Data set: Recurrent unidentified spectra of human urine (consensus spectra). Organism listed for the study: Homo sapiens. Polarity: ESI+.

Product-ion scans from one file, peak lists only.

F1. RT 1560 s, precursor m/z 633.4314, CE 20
182.841; 5
182.888; 5
215.270; 5
303.010; 5
370.233; 5
370.279; 5
381.651; 4
403.992; 6
490.975; 5
512.692; 6
515.340; 6
527.368; 5
633.434; 100

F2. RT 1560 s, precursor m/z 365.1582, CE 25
80.948; 7
90.977; 5
137.006; 2
165.895; 4
277.096; 5
298.072; 3
321.122; 5
341.412; 5
365.158; 100

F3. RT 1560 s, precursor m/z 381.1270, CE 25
80.948; 5
148.177; 3
172.822; 4
173.079; 100
175.003; 4
184.889; 5
228.999; 15
230.994; 8
232.991; 4
238.998; 5
244.845; 4
256.951; 3
321.655; 3
375.291; 3

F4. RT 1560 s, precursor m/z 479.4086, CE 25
61.048; 2
64.984; 2
96.926; 2
107.967; 2
137.057; 2
178.227; 2
262.923; 2
316.960; 2
320.257; 2
330.052; 2
356.751; 2
408.122; 2
416.148; 2
479.408; 100

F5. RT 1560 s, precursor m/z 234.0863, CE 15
93.070; 16
98.975; 11
107.085; 18
116.985; 4
135.116; 10
154.019; 6
163.025; 7
172.974; 5
184.055; 15
190.985; 18
193.061; 80
193.130; 7
202.066; 100
211.071; 20

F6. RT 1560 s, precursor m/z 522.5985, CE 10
306.895; 1
522.598; 100

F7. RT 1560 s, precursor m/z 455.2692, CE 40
90.977; 11
185.013; 10
203.023; 52
221.034; 100
226.039; 51
244.050; 43
249.055; 11
267.065; 17
269.909; 8
315.148; 24
333.160; 26
338.165; 9
356.174; 12
379.192; 7

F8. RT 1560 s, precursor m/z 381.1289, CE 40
80.948; 5
86.939; 4
95.085; 4
171.063; 4
173.079; 100
184.889; 14
188.154; 4
196.987; 4
196.997; 3
222.119; 4
228.997; 5
247.207; 4
259.855; 3
349.691; 3

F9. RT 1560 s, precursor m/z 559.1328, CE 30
56.038; 6
80.948; 8
90.977; 6
122.006; 7
164.818; 6
197.880; 7
256.027; 6
261.221; 7
342.015; 7
438.405; 7
496.144; 6
526.290; 6
551.842; 6
559.132; 100

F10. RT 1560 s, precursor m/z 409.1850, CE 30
80.948; 17
82.945; 5
90.977; 12
155.199; 5
166.820; 3
170.155; 5
178.228; 17
184.889; 6
242.882; 5
303.851; 4
309.853; 5
313.022; 5
334.813; 6
409.184; 100

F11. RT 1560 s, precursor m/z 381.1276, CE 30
80.948; 6
88.022; 3
90.977; 5
116.931; 3
128.071; 3
173.079; 100
184.889; 9
202.983; 3
228.998; 13
230.994; 6
232.991; 3
238.998; 4
278.251; 3
341.222; 2

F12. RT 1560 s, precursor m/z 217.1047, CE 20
80.948; 1
135.926; 2
153.937; 2
176.953; 1
193.999; 1
217.105; 100

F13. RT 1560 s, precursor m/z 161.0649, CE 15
96.941; 1
114.957; 5
116.053; 1
116.974; 1
117.039; 2
119.957; 28
126.044; 6
132.969; 2
137.968; 3
137.998; 1
139.052; 28
148.057; 3
161.065; 100

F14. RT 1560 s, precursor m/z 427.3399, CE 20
427.340; 100

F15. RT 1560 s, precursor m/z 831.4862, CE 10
299.060; 2
311.292; 1
355.068; 10
429.088; 1
831.485; 100

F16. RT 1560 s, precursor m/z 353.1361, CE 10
80.948; 1
216.923; 10
226.952; 7
284.814; 6
284.956; 1
294.985; 1
306.942; 15
329.324; 2
330.325; 1
353.136; 100

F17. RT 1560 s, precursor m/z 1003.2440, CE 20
114.061; 6
117.079; 4
299.058; 4
355.066; 9
356.066; 7
357.064; 11
358.063; 5
359.024; 3
361.022; 3
371.097; 4
373.096; 4
430.086; 3
431.083; 5
1003.243; 100

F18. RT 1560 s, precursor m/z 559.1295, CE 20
122.943; 1
289.896; 1
394.836; 1
559.129; 100

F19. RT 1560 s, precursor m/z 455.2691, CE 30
90.977; 9
185.012; 9
203.023; 43
221.034; 9
226.038; 4
251.899; 8
269.910; 5
297.138; 25
315.148; 100
315.170; 4
333.159; 34
338.164; 12
356.175; 4
455.275; 3

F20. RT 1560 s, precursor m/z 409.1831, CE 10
195.122; 3
391.341; 2
409.183; 100

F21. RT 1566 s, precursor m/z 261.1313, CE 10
90.977; 39
220.935; 100

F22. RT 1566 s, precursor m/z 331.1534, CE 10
62.960; 4
228.978; 6
248.863; 5
266.873; 18
267.872; 4
284.884; 8
289.889; 14
289.930; 10
290.858; 4
290.887; 5
307.900; 6
307.941; 14
308.936; 8
331.154; 100

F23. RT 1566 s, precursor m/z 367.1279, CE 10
107.967; 3
162.201; 3
178.224; 4
220.934; 6
254.737; 3
321.123; 100
326.804; 4
335.696; 3
343.800; 7
344.817; 3
350.065; 3
367.130; 11

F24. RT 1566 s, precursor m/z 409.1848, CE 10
116.908; 4
131.106; 2
140.955; 3
311.985; 4
325.932; 4
338.828; 4
355.690; 3
367.809; 5
368.866; 6
409.184; 100

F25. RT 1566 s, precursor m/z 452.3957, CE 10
80.948; 2
178.213; 2
239.149; 4
317.197; 4
370.795; 3
388.807; 3
428.718; 6
429.714; 5
435.297; 4
435.369; 100
452.396; 39

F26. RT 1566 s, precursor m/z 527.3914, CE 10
69.038; 4
78.072; 4
182.017; 4
193.077; 4
242.860; 4
326.345; 2
328.206; 4
338.795; 3
359.306; 3
447.229; 3
458.889; 4
467.066; 4
470.317; 4
527.392; 100

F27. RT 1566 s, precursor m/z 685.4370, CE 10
76.090; 6
99.081; 6
101.897; 6
142.029; 5
198.108; 6
208.761; 9
243.060; 6
247.778; 6
347.759; 7
379.061; 6
430.093; 7
529.941; 5
655.761; 6
685.437; 100

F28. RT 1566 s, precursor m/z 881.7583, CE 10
87.043; 5
89.059; 5
133.085; 6
175.096; 4
177.111; 5
184.072; 4
261.221; 11
283.019; 9
287.237; 3
291.232; 3
339.289; 4
599.501; 11
603.536; 4
881.761; 100

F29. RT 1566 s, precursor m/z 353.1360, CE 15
80.948; 4
90.977; 3
158.964; 3
184.889; 3
207.016; 3
216.923; 9
226.951; 6
284.814; 8
284.956; 2
288.931; 3
294.986; 3
306.941; 17
329.323; 3
353.135; 100

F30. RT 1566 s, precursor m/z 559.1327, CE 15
63.045; 2
66.098; 2
74.973; 2
208.958; 3
332.973; 3
369.863; 6
376.979; 3
382.984; 3
402.437; 3
421.693; 3
467.433; 3
485.011; 3
559.132; 100

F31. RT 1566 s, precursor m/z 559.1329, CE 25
89.060; 4
178.226; 4
215.128; 4
220.935; 5
324.344; 3
392.475; 3
430.371; 3
440.221; 4
452.113; 4
474.681; 4
477.362; 4
483.319; 4
539.704; 3
559.132; 100

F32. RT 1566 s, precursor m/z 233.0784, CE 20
60.045; 5
86.117; 4
145.018; 6
163.028; 24
175.131; 4
181.038; 4
189.043; 17
194.911; 8
207.054; 19
208.204; 5
209.979; 5
215.089; 7
230.069; 5
233.079; 100

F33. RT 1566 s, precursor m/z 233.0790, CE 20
84.960; 8
96.922; 5
119.002; 5
153.029; 9
163.028; 20
176.900; 5
186.044; 5
189.044; 18
194.911; 11
207.054; 13
209.979; 5
212.922; 5
215.090; 5
233.079; 100

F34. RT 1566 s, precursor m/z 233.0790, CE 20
84.960; 7
92.100; 4
119.002; 5
137.012; 5
145.018; 5
163.028; 27
181.039; 5
182.012; 5
189.044; 10
194.912; 12
207.055; 23
212.923; 10
215.089; 5
233.080; 100

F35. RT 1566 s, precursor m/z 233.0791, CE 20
84.960; 9
145.018; 6
153.029; 8
163.028; 23
176.901; 5
189.044; 19
194.911; 13
206.911; 6
207.055; 14
210.899; 12
212.922; 8
213.920; 6
215.089; 7
233.080; 100

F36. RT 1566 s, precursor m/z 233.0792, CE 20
84.960; 9
119.002; 7
145.017; 5
153.029; 10
163.028; 28
181.039; 5
189.044; 10
194.912; 12
203.012; 5
207.054; 26
209.979; 5
212.922; 7
215.089; 6
233.080; 100

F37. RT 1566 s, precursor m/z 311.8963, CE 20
73.001; 33
89.060; 46
97.993; 20
181.168; 35
190.084; 100
196.247; 25
223.963; 34
232.741; 23
247.904; 89
265.159; 64
265.914; 61
283.170; 93
284.154; 94

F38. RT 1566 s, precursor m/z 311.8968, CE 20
86.958; 30
108.061; 20
111.049; 21
120.866; 35
124.993; 33
178.227; 100
195.789; 29
247.905; 41
265.916; 43
283.170; 67
297.997; 33

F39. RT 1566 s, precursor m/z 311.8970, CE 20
56.913; 25
91.073; 38
95.888; 41
207.025; 39
240.175; 26
247.904; 78
265.916; 39
277.946; 39
283.170; 100
289.109; 40
292.927; 41

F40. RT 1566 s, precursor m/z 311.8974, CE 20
99.939; 39
107.975; 41
123.160; 44
137.057; 43
149.941; 36
189.884; 42
229.893; 46
247.904; 100
264.252; 43
265.160; 62
265.914; 49
283.170; 48
284.154; 53
284.172; 39

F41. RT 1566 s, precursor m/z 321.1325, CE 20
73.020; 1
175.830; 2
209.053; 2
222.768; 2
233.070; 4
235.007; 2
235.121; 1
241.030; 2
277.096; 5
303.741; 2
321.131; 100

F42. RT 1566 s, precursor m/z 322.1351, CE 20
57.932; 2
61.040; 1
134.069; 1
193.058; 2
228.106; 2
258.845; 2
268.761; 1
276.855; 7
277.097; 6
278.100; 2
287.983; 1
299.063; 2
300.814; 1
322.135; 100

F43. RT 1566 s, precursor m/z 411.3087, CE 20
54.072; 3
59.059; 2
72.970; 3
75.902; 3
94.115; 3
114.105; 3
156.857; 3
178.230; 3
220.935; 3
354.304; 3
374.359; 3
388.034; 3
411.309; 100

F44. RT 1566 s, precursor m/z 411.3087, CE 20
50.014; 3
83.945; 3
85.993; 4
100.980; 4
141.101; 3
172.213; 3
191.986; 3
274.175; 3
296.315; 4
375.067; 3
411.308; 100

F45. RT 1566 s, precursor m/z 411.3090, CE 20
55.966; 4
63.062; 3
96.063; 4
131.894; 5
139.938; 3
157.081; 5
168.864; 4
168.971; 5
365.903; 4
375.867; 5
384.258; 6
395.064; 4
411.309; 100

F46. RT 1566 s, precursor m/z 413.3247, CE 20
88.919; 1
91.973; 1
114.088; 2
147.934; 1
155.886; 2
244.883; 2
251.898; 2
255.725; 2
313.187; 2
344.799; 2
361.816; 2
370.910; 2
398.394; 1
413.324; 100

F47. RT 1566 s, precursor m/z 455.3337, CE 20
65.007; 2
73.940; 2
90.977; 3
108.851; 2
123.974; 2
128.930; 2
152.852; 2
211.936; 2
224.986; 2
225.131; 2
242.131; 2
379.316; 2
437.329; 2
455.335; 100

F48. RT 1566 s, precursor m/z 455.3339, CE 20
50.960; 3
90.977; 4
115.999; 3
178.226; 8
182.811; 4
195.084; 4
216.898; 4
220.893; 4
280.791; 4
297.367; 3
299.808; 3
379.664; 3
390.862; 3
455.334; 100

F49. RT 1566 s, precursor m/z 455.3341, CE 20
77.073; 1
90.977; 2
101.036; 1
178.225; 3
238.908; 2
242.195; 1
269.937; 1
306.894; 3
371.163; 2
385.287; 1
393.441; 1
416.158; 1
425.175; 1
455.335; 100

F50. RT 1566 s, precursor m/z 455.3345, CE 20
75.070; 1
90.977; 3
116.145; 1
137.123; 2
178.227; 6
220.880; 2
241.117; 1
241.130; 2
245.145; 2
315.808; 1
333.948; 1
417.064; 1
455.335; 100

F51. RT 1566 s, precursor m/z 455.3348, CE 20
85.932; 2
90.977; 3
101.056; 2
125.976; 2
159.857; 2
170.148; 2
183.945; 2
202.258; 2
214.038; 2
238.907; 3
272.137; 2
321.888; 2
424.885; 2
455.335; 100

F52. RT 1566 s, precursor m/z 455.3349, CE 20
50.979; 2
54.961; 2
69.918; 1
103.063; 2
166.162; 2
178.215; 5
223.823; 3
432.223; 2
455.335; 100

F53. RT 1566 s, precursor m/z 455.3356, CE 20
59.931; 3
111.944; 4
134.950; 3
171.216; 4
199.859; 4
217.919; 5
236.915; 3
264.111; 4
293.020; 5
345.236; 4
455.335; 100

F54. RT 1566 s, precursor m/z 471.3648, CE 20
57.043; 2
86.928; 2
128.959; 2
138.016; 2
177.832; 2
202.999; 1
217.751; 2
238.861; 2
361.050; 2
378.326; 1
407.752; 2
435.068; 2
458.661; 2
471.366; 100

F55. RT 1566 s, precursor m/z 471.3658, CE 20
71.954; 3
82.014; 5
131.015; 4
132.909; 4
227.085; 5
261.860; 5
284.228; 5
308.064; 5
315.712; 4
396.145; 4
408.660; 4
451.096; 5
453.277; 5
471.366; 100

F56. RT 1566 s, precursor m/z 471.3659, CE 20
80.948; 2
107.966; 1
126.038; 1
274.269; 1
291.717; 1
309.689; 1
400.178; 1
423.934; 1
471.366; 100

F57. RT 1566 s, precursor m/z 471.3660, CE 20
80.948; 2
104.133; 2
157.148; 2
207.151; 2
249.866; 1
255.950; 2
281.142; 2
320.013; 3
354.407; 3
401.866; 2
427.141; 2
471.366; 100

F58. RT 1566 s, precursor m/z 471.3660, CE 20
67.084; 1
119.091; 2
136.990; 2
154.004; 2
154.926; 2
240.939; 2
299.836; 1
325.301; 1
348.834; 2
393.861; 2
441.152; 2
471.366; 100

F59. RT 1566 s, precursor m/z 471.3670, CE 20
184.227; 1
248.190; 2
282.076; 1
282.905; 1
386.936; 2
415.268; 1
471.366; 100

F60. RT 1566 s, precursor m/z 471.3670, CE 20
87.965; 1
151.945; 1
166.014; 1
178.227; 3
282.906; 2
393.275; 1
448.023; 1
467.559; 1
471.367; 100
